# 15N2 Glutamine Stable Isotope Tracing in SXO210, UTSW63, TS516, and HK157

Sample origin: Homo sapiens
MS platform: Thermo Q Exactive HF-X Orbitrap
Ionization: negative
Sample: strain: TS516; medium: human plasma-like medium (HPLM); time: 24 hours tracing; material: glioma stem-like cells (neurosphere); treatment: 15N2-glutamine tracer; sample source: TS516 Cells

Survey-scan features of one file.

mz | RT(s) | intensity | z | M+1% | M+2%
122.022 | 331 | 7.6e4 | - | - | -
384.832 | 331 | 6.0e4 | - | - | -
367.106 | 331 | 4.6e4 | - | - | -
133.050 | 331 | 4.6e4 | - | - | -
434.042 | 331 | 4.4e4 | - | - | -
465.990 | 331 | 4.4e4 | - | - | -
101.024 | 333 | 2.0e5 | - | - | -
222.030 | 333 | 1.3e5 | - | - | -
265.023 | 333 | 9.6e4 | - | - | -
228.983 | 333 | 9.3e4 | - | - | -
286.067 | 333 | 6.4e4 | - | - | -
328.077 | 333 | 4.7e4 | - | - | -
383.987 | 333 | 4.3e4 | - | - | -
72.993 | 334 | 6.5e5 | - | - | -
142.996 | 334 | 4.3e4 | - | - | -
141.012 | 335 | 1.0e5 | - | - | -
229.042 | 335 | 7.5e4 | - | - | -
168.994 | 335 | 6.3e4 | - | - | -
454.111 | 336 | 1.2e5 | 1 | 24 | -
119.011 | 336 | 4.7e4 | - | - | -
349.076 | 337 | 7.0e4 | - | - | -
317.148 | 337 | 4.4e4 | - | - | -
146.966 | 338 | 8.3e5 | - | - | -
267.073 | 338 | 7.7e5 | 1 | 12 | -
188.046 | 338 | 7.1e4 | - | - | -
224.861 | 338 | 7.1e4 | - | - | -
125.025 | 338 | 5.6e4 | - | - | -
352.945 | 338 | 4.4e4 | - | - | -
72.993 | 339 | 8.0e5 | - | - | -
212.090 | 339 | 7.6e5 | 1 | 7 | -
110.036 | 339 | 6.4e5 | 1 | 4 | -
215.065 | 339 | 2.9e5 | - | - | -
228.064 | 339 | 2.1e5 | - | - | -
348.092 | 339 | 1.7e5 | - | - | -
283.164 | 339 | 1.2e5 | - | - | -
215.032 | 339 | 1.0e5 | - | - | -
364.066 | 339 | 7.6e4 | - | - | -
370.074 | 339 | 6.6e4 | - | - | -
252.083 | 339 | 5.0e4 | - | - | -
170.079 | 341 | 1.3e5 | - | - | -
176.092 | 341 | 1.2e5 | - | - | -
288.071 | 341 | 8.9e4 | - | - | -
386.048 | 341 | 5.1e4 | - | - | -
130.084 | 342 | 6.6e4 | - | - | -
334.895 | 342 | 5.0e4 | - | - | -
272.098 | 342 | 4.3e4 | - | - | -
352.938 | 342 | 4.3e4 | - | - | -
300.106 | 343 | 2.8e5 | - | - | -
240.085 | 343 | 1.0e5 | - | - | -
146.082 | 343 | 9.9e4 | - | - | -
322.088 | 343 | 9.7e4 | - | - | -
115.003 | 343 | 9.1e4 | - | - | -
316.080 | 343 | 7.8e4 | - | - | -
172.958 | 344 | 7.4e5 | - | - | -
318.921 | 344 | 1.5e5 | - | - | -
303.081 | 344 | 7.5e4 | - | - | -
166.017 | 344 | 5.0e4 | - | - | -
338.062 | 344 | 5.0e4 | - | - | -
243.081 | 345 | 1.1e5 | - | - | -
482.927 | 345 | 5.8e4 | - | - | -
376.906 | 345 | 5.0e4 | - | - | -
416.898 | 345 | 4.4e4 | - | - | -
458.909 | 345 | 4.4e4 | - | - | -
168.994 | 345 | 4.3e4 | - | - | -
442.935 | 346 | 8.1e4 | - | - | -
426.961 | 346 | 6.4e4 | - | - | -
410.987 | 346 | 5.5e4 | - | - | -
203.023 | 346 | 4.3e4 | - | - | -
166.018 | 348 | 1.7e5 | - | - | -
141.047 | 348 | 1.6e5 | - | - | -
360.932 | 348 | 1.4e5 | - | - | -
140.985 | 348 | 1.3e5 | - | - | -
141.013 | 348 | 1.0e5 | - | - | -
400.924 | 348 | 8.8e4 | - | - | -
215.028 | 348 | 6.0e4 | - | - | -
109.004 | 349 | 7.0e5 | - | - | -
130.051 | 349 | 4.7e5 | - | - | -
88.040 | 349 | 1.8e5 | - | - | -
157.027 | 349 | 4.3e4 | - | - | -
101.981 | 350 | 1.3e5 | - | - | -
126.905 | 350 | 7.7e4 | - | - | -
305.922 | 350 | 7.3e4 | - | - | -
363.906 | 351 | 9.9e4 | - | - | -
249.955 | 351 | 8.4e4 | - | - | -
223.919 | 351 | 5.4e4 | - | - | -
203.023 | 351 | 5.3e4 | - | - | -
289.948 | 351 | 4.6e4 | - | - | -
403.899 | 351 | 4.5e4 | - | - | -
162.940 | 352 | 9.1e5 | - | - | -
109.004 | 352 | 6.3e5 | - | - | -
159.965 | 352 | 9.7e4 | - | - | -
321.896 | 352 | 6.7e4 | - | - | -
265.929 | 353 | 1.3e5 | - | - | -
209.949 | 353 | 1.2e5 | - | - | -
350.907 | 353 | 1.1e5 | - | - | -
157.970 | 353 | 8.8e4 | - | - | -
366.881 | 353 | 7.7e4 | - | - | -
284.878 | 353 | 7.0e4 | - | - | -
268.904 | 353 | 7.0e4 | - | - | -
281.903 | 353 | 6.9e4 | - | - | -
